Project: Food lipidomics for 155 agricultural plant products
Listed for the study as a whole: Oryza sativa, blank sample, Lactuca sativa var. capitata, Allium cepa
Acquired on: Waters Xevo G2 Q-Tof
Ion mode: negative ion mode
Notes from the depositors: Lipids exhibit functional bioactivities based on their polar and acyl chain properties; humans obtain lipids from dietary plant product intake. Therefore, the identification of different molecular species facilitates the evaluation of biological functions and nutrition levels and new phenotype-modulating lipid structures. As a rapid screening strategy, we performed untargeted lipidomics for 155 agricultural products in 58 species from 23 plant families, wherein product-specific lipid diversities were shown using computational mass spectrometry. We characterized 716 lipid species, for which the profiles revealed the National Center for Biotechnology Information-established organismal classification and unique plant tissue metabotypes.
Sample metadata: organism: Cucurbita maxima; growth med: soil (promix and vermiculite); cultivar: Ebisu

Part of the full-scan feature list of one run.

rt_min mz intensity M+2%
1.24 180.927 3.7e2 -
1.24 144.881 2.9e2 -
1.24 182.917 2.6e2 -
1.24 195.810 2.5e2 -
1.24 206.969 2.2e2 -
1.25 195.813 2.9e2 -
1.25 171.142 2.6e2 -
1.26 199.800 2.3e2 -
1.27 219.844 6.9e2 -
1.27 257.820 2.5e2 -
1.28 210.947 6.2e2 -
1.28 221.840 4.6e2 -
1.28 324.715 3.5e2 -
1.28 144.880 3.0e2 -
1.29 671.464 3.1e2 -
1.29 178.983 5.6e2 -
1.29 132.869 4.9e2 -
1.29 320.718 4.6e2 -
1.29 721.358 3.8e2 -
1.29 255.823 2.8e2 -
1.29 675.356 2.1e2 -
1.29 562.319 7.6e2 -
1.29 210.951 5.6e2 -
1.29 174.957 4.0e2 -
1.29 164.835 3.1e2 -
1.30 134.867 8.0e2 -
1.30 341.045 2.0e2 -
1.30 475.272 2.6e2 -
1.30 303.939 2.1e2 -
1.31 252.999 3.8e2 -
1.31 182.923 3.2e2 -
1.31 206.969 2.5e2 -
1.31 197.807 4.0e2 -
1.31 563.322 3.0e2 -
1.32 164.836 3.5e2 -
1.32 721.346 2.3e2 -
1.33 320.714 4.8e2 -
1.33 141.866 3.3e2 -
1.33 180.927 2.7e2 -
1.33 136.863 2.4e2 -
1.33 219.846 8.0e2 -
1.33 197.811 3.8e2 -
1.34 252.999 2.3e2 -
1.34 142.881 3.2e2 -
1.34 182.919 2.1e2 -
1.36 335.241 6.1e2 -
1.36 475.265 4.5e2 -
1.37 562.311 7.3e2 -
1.37 400.074 3.4e2 -
1.38 102.949 2.3e2 -
1.38 320.719 3.5e2 -
1.38 142.877 2.1e2 -
1.39 323.191 4.5e2 -
1.39 257.816 2.1e2 -
1.40 221.845 4.8e2 -
1.40 206.976 3.5e2 -
1.40 109.041 7.9e2 -
1.41 144.881 2.2e2 -
1.41 189.857 3.9e2 -
1.41 162.987 3.6e2 -
1.41 182.923 3.1e2 -
1.41 293.183 6.7e2 -
1.41 162.839 5.9e2 -
1.41 137.010 4.2e2 -
1.42 197.807 4.4e2 -
1.43 562.310 5.1e2 -
1.43 142.884 3.0e2 -
1.43 257.822 2.6e2 -
1.43 136.864 2.1e2 -
1.44 132.868 4.4e2 -
1.44 210.946 4.3e2 -
1.44 320.717 3.9e2 -
1.44 278.742 2.3e2 -
1.44 164.835 2.0e2 -
1.45 109.038 6.2e2 -
1.45 474.271 3.5e2 -
1.46 398.065 3.2e2 -
1.46 197.150 2.8e2 -
1.46 219.847 7.0e2 -
1.46 210.950 5.5e2 -
1.46 168.883 4.0e2 -
1.46 187.860 5.8e2 -
1.46 141.870 5.4e2 -
1.46 144.883 3.3e2 -
1.46 206.972 2.5e2 -
1.47 160.843 8.0e2 -
1.47 199.806 2.5e2 -
1.48 322.710 2.5e2 -
1.48 277.218 2.8e2 -
1.48 206.969 2.2e2 -
1.49 561.320 6.0e2 -
1.49 367.215 4.0e2 -
1.49 187.867 3.5e2 -
1.49 210.945 7.5e2 -
1.50 109.037 5.4e2 -
1.50 551.283 4.8e2 -
1.50 576.297 6.8e2 -
1.50 189.861 4.1e2 -
1.50 257.819 3.5e2 -
1.50 479.079 2.1e2 -
1.51 221.845 7.8e2 -
1.51 195.813 4.5e2 -
1.51 141.872 2.7e2 -
1.51 136.862 2.2e2 -
1.51 691.439 2.8e2 -
1.52 162.840 7.1e2 -
1.52 324.718 4.2e2 -
1.52 263.893 3.5e2 -
1.52 411.246 3.1e2 -
1.52 261.891 5.4e2 -
1.52 187.859 4.9e2 -
1.52 561.330 3.6e2 -
1.52 134.869 3.5e2 -
1.52 141.866 3.4e2 -
1.53 189.858 3.7e2 -
1.53 142.882 2.9e2 -
1.54 669.444 3.7e2 -
1.54 513.300 7.2e2 -
1.54 164.834 3.8e2 -
1.54 134.864 3.7e2 -
1.54 550.289 2.9e2 -
1.54 341.052 2.8e2 -
1.54 168.888 2.4e2 -
1.54 219.844 6.8e2 -
1.55 299.004 4.8e2 -
1.55 182.918 3.4e2 -
1.55 564.328 2.7e2 -
1.56 143.866 3.0e2 -
1.56 257.821 3.1e2 -
1.57 123.055 3.0e2 -
1.57 666.058 4.0e2 -
1.57 187.862 5.8e2 -
1.57 132.868 4.5e2 -
1.57 564.336 3.6e2 -
1.58 341.046 3.5e2 -
1.58 162.838 4.2e2 -
1.58 142.886 3.5e2 -
1.58 146.939 3.4e2 -
1.59 219.849 6.3e2 107
1.59 223.839 4.0e2 -
1.59 146.966 2.0e2 -
1.59 669.455 4.0e2 -
1.59 513.307 3.7e2 -
1.59 178.978 2.3e2 -
1.60 182.919 4.2e2 -
1.60 303.937 2.4e2 -
1.61 197.808 7.5e2 -
1.61 325.180 2.2e2 -
1.62 189.859 4.1e2 -
1.62 671.462 3.3e2 -
1.62 261.890 3.2e2 -
1.62 144.882 4.1e2 -
1.62 221.840 5.3e2 -
1.62 134.867 3.9e2 -
1.62 320.716 3.4e2 -
1.62 164.839 2.1e2 -
1.63 142.884 4.9e2 -
1.63 132.871 2.7e2 -
1.63 143.867 2.4e2 -
1.63 180.926 2.2e2 -
1.63 109.041 8.4e2 -
1.63 180.922 2.5e2 -
1.64 669.449 3.8e2 -
1.64 337.206 5.7e2 -
1.65 297.868 2.5e2 -
1.65 182.926 2.2e2 -
1.66 132.867 3.5e2 -
1.66 124.049 2.1e2 -
1.66 322.716 4.3e2 -
1.66 136.054 2.8e2 -
1.66 341.049 2.0e2 -
1.67 187.863 4.2e2 -
1.67 121.043 2.8e2 -
1.67 337.203 2.7e2 -
1.68 221.843 5.6e2 -
1.68 521.306 6.2e2 -
1.68 483.270 3.7e2 -
1.68 261.891 3.0e2 -
1.69 476.279 5.8e2 -
1.70 136.863 4.6e2 -
1.70 252.995 2.2e2 -
1.70 162.835 6.2e2 -
1.70 307.199 4.2e2 -
1.71 564.333 4.6e2 -
1.71 691.437 2.9e2 -
1.71 178.976 2.7e2 -
1.71 187.859 7.1e2 -
1.72 109.042 5.3e2 -
1.72 195.814 3.8e2 -
1.72 141.867 6.9e2 -
1.72 102.949 4.3e2 -
1.72 123.059 3.0e2 -
1.73 197.809 4.8e2 -
1.73 199.806 3.6e2 -
1.73 261.891 2.4e2 -
1.73 671.464 2.4e2 -
1.73 206.973 2.1e2 -
1.74 180.924 4.2e2 -
1.74 320.720 4.1e2 -
1.74 257.824 2.6e2 -
